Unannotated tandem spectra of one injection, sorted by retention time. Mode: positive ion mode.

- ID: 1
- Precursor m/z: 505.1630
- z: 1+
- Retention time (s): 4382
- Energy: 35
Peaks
237.1948=211
253.1609=163
253.9066=755
255.1550=239
321.0983=209
344.2864=175
353.3483=153
358.3076=159
359.7272=120
382.8693=167
392.3247=187
393.2614=185
394.4623=152
445.2157=205
448.0606=135
469.3746=267
471.8112=143
486.1663=227
488.5927=1000
497.4911=127
498.6648=294
505.1581=154

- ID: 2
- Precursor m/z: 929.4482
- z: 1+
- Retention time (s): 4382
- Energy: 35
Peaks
358.3325=116
371.3014=180
458.9443=131
557.3501=112
579.8149=193
640.3994=133
646.3898=171
652.3187=277
728.8957=219
737.2845=112
779.0624=302
782.6221=141
785.3185=109
804.4624=240
822.0771=189
870.4387=1000
872.4832=179
876.4757=928
893.6382=261
910.2629=201
911.5427=628
917.8304=132

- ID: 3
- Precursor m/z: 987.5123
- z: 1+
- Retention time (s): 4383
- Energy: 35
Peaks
363.0164=693
424.7742=285
469.0200=656
472.2468=723
539.6895=510
552.3047=359
581.5223=196
582.6392=574
644.9166=1000
736.1140=574
823.0149=196
825.3088=418
832.7178=363
873.7303=180
880.9271=496
929.8751=341
955.8547=219
970.5791=719

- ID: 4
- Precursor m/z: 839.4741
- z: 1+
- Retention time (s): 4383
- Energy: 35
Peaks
443.3491=35
563.4971=469
582.0850=88
584.3949=74
589.1777=606
600.4108=43
601.3538=112
629.5745=1000
676.5254=71
689.9345=95
699.0729=43
699.8527=125
710.3026=66
722.3849=67
727.0248=59
728.3873=69
742.4089=60
755.5029=44
782.0270=73
797.7351=96
804.4307=61
823.5127=246

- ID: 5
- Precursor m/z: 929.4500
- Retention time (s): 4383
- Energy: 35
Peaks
329.8925=241
408.1323=166
409.0615=61
428.3232=161
512.4009=227
543.6331=227
563.5756=234
580.5186=186
583.2861=152
591.0920=128
685.2174=238
721.9396=67
769.5604=73
771.9586=457
812.1720=98
815.0380=154
816.8786=125
826.4477=118
876.4134=1000
898.7878=49
910.4368=140

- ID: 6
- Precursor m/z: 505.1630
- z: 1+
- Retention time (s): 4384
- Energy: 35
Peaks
212.8728=52
253.1094=270
254.0730=1000
255.1446=676
262.2148=92
294.3406=186
300.8802=84
303.3681=163
342.0227=86
357.2149=35
358.3726=385
442.5378=68
451.7292=138
457.3497=35
461.9558=152
463.3854=99
474.3600=95
480.3141=56
484.9371=164
488.9212=87
498.4509=71
499.8796=60

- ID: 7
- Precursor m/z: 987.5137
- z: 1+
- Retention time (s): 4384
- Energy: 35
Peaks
405.6696=454
469.5395=338
539.4713=383
570.5790=659
581.3970=1000
644.9222=346
672.4869=329
704.6585=265
724.5806=299
776.4137=521
838.9395=611
841.8212=224
857.5559=595
882.6635=215
886.5884=249
909.6580=502
912.5361=217
925.9672=455
929.9143=524
943.6644=224
970.2411=259
970.9099=443

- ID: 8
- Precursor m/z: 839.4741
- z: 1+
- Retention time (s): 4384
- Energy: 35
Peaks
363.1756=43
424.3930=44
436.4886=27
471.9052=91
500.5522=24
563.4801=86
588.9763=62
599.3735=37
629.3746=1000
661.5140=67
662.7780=25
679.8000=28
691.1669=32
710.5393=54
716.6686=45
723.5541=37
727.5655=43
751.7755=51
805.0014=49
822.1676=49
823.5132=155
824.4856=54

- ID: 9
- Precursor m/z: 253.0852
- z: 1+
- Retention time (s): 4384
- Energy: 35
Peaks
129.9907=71
151.0757=1000
151.9917=627
152.9682=155
155.1444=21
166.0831=35
167.1301=67
169.0687=46
170.0619=22
180.1666=39
181.1174=36
184.1256=22
185.1779=48
198.0777=179
199.2288=23
208.1567=21
212.1159=31
226.1680=240
227.0865=75
237.1825=30
239.1782=360
240.1424=35

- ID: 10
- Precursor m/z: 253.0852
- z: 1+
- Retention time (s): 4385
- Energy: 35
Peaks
128.8781=48
151.0134=1000
151.9965=65
165.1623=80
167.1897=41
182.0683=92
197.1025=52
211.2484=36
225.0912=45
226.2660=27
238.1260=360
239.1544=28

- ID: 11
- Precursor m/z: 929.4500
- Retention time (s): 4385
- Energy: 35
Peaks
484.2968=264
541.8104=309
552.0414=194
603.3480=359
691.5099=277
741.6026=324
763.3926=1000
779.3799=247
791.4516=286
811.3104=215
812.3920=184
826.0695=799
841.7346=334
847.8565=259
852.3220=281
876.2220=563
876.8687=247
884.9688=231
907.0104=248
910.5666=299
917.9021=814
920.3181=273

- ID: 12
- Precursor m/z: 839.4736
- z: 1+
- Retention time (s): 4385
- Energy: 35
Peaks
323.1180=39
382.3546=59
405.0230=66
442.3088=49
443.2241=59
466.2491=52
471.1929=56
543.0853=101
557.4648=48
563.7350=159
582.6198=83
589.2205=98
629.2840=1000
660.3457=106
665.8087=59
672.3954=37
693.4586=97
725.7683=99
795.1430=172
796.3770=39
814.6838=122
835.9346=51

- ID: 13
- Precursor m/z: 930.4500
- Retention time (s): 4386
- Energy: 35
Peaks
369.9619=111
427.1181=160
428.1135=186
554.0514=94
767.1857=44
767.9941=48
781.5590=66
787.6313=111
806.7806=116
814.5360=79
821.8716=172
826.4332=63
852.4267=54
854.4152=55
862.0450=141
876.4982=376
877.1252=1000
880.1949=50
882.3745=54
885.9838=56
912.6097=73
920.6191=61

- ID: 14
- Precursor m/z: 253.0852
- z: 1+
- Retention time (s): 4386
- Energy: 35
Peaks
129.1018=49
130.0935=90
151.0033=885
152.0141=1000
153.0550=286
168.0606=28
169.0868=37
182.9129=71
186.0438=72
197.1998=54
198.2196=44
199.2454=26
211.9052=27
226.2097=205
227.1267=68
237.0666=31
239.1083=440
240.2087=59

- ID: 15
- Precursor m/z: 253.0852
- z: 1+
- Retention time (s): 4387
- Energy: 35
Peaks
103.0294=23
123.0037=23
129.1126=42
151.0228=1000
152.0255=46
167.0770=46
191.1728=42
196.9301=60
211.1317=38
225.0364=105
238.1148=229
250.9423=21

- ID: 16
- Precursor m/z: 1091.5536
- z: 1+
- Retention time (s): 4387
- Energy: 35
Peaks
415.1589=535
472.4009=1000
508.4677=612
589.7258=458
816.6570=442
908.6899=247
1047.7278=376

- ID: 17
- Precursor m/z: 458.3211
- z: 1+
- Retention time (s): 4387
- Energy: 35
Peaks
315.2768=255
341.2852=664
412.3277=277
440.3411=1000

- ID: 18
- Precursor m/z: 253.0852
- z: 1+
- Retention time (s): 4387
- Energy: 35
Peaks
129.1501=107
129.9765=82
130.9548=26
137.0575=44
151.0694=683
152.0155=1000
152.9580=270
158.1117=27
166.9628=38
168.1608=80
169.0368=84
179.0626=42
181.2176=25
186.0254=61
198.0798=99
210.2160=31
211.1308=24
226.1279=218
237.0518=25
238.1023=38
239.1435=487
239.9985=42

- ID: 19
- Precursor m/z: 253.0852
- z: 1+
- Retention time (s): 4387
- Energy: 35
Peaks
102.9068=27
105.0046=21
114.8614=32
128.9212=188
151.0283=1000
151.8678=32
169.0873=46
171.1255=40
182.0905=41
197.1925=88
225.1347=113
238.1237=216

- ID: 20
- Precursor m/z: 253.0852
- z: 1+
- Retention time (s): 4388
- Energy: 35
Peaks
82.9932=46
129.0927=187
146.8928=31
151.0213=1000
165.0720=35
166.8205=89
168.9570=36
171.0712=50
198.1943=54
211.0685=31
225.1492=255
226.2178=75
238.1810=267
239.1866=50
251.1000=40

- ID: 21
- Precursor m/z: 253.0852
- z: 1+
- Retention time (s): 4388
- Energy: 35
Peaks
128.9277=64
150.9771=1000
151.9996=168
167.0431=38
197.1873=34
225.0565=84
226.0171=38
238.1001=192
239.1059=89
251.1055=46

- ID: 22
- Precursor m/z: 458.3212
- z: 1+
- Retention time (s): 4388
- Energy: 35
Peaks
315.2925=210
341.2694=680
412.2697=316
440.2906=1000

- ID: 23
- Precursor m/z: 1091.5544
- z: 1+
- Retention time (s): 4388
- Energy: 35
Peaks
364.7747=292
542.6015=180
620.1631=602
690.1011=408
714.6392=284
803.8672=256
823.9082=397
872.6779=348
884.0483=583
890.6377=517
915.6023=137
921.5547=288
928.6924=186
942.5432=343
960.3102=485
975.6627=154
999.5172=317
1030.9951=197
1032.1414=366
1033.9823=1000
1074.4509=268
1082.1978=640

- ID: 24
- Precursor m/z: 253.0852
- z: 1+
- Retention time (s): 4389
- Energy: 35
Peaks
122.9111=39
128.9774=119
142.1149=75
151.0296=1000
167.0249=93
168.9588=21
171.0189=34
180.0916=27
182.2182=24
185.0890=68
194.1629=32
197.2151=68
210.8861=34
223.1547=34
225.1244=101
235.1838=28
238.1614=203
239.2463=39
251.1646=94

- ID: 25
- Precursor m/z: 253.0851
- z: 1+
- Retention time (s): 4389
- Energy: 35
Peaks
128.9939=63
150.9853=1000
152.0174=221
165.9364=41
182.1158=31
185.1671=29
197.1976=71
225.1419=79
238.1036=259
238.9160=59

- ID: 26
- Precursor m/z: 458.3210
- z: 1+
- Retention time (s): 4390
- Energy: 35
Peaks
315.3716=222
341.3919=668
412.3266=289
440.2682=1000

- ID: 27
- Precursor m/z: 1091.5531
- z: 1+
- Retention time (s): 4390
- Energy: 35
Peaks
538.6875=211
781.4817=266
803.9761=612
816.6155=288
859.8971=203
911.0764=316
919.7825=78
932.7994=380
943.6182=1000
998.4850=57
1009.7339=164

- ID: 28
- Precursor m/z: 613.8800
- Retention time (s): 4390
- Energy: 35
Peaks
253.0435=492
275.2392=240
296.1491=71
300.3727=164
342.3708=106
361.2178=114
370.3685=96
388.2729=88
397.1766=86
402.3423=106
406.0980=314
452.2349=147
483.2431=1000
519.3786=143
520.2545=76
538.2984=88
549.3812=84
577.2940=281
582.3954=71
585.3049=287
595.4981=785
596.7968=280

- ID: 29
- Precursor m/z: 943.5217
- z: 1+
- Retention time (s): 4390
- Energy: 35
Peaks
514.2017=174
526.3141=171
579.7888=186
803.6301=192
846.6521=102
861.1279=125
906.5344=136
912.0436=514
926.2543=170
926.8638=1000

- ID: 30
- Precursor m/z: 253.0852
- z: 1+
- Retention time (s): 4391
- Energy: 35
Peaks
129.0308=110
150.9721=1000
152.0022=228
167.0266=58
179.1047=40
185.2030=64
197.0768=66
225.2722=98
238.1501=248
239.0617=160

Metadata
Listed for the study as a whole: food metagenome, blank sample
Mass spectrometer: LTQ-FT (Thermo Fisher Scientific)
This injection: organism: food metagenome; food: Natto
Data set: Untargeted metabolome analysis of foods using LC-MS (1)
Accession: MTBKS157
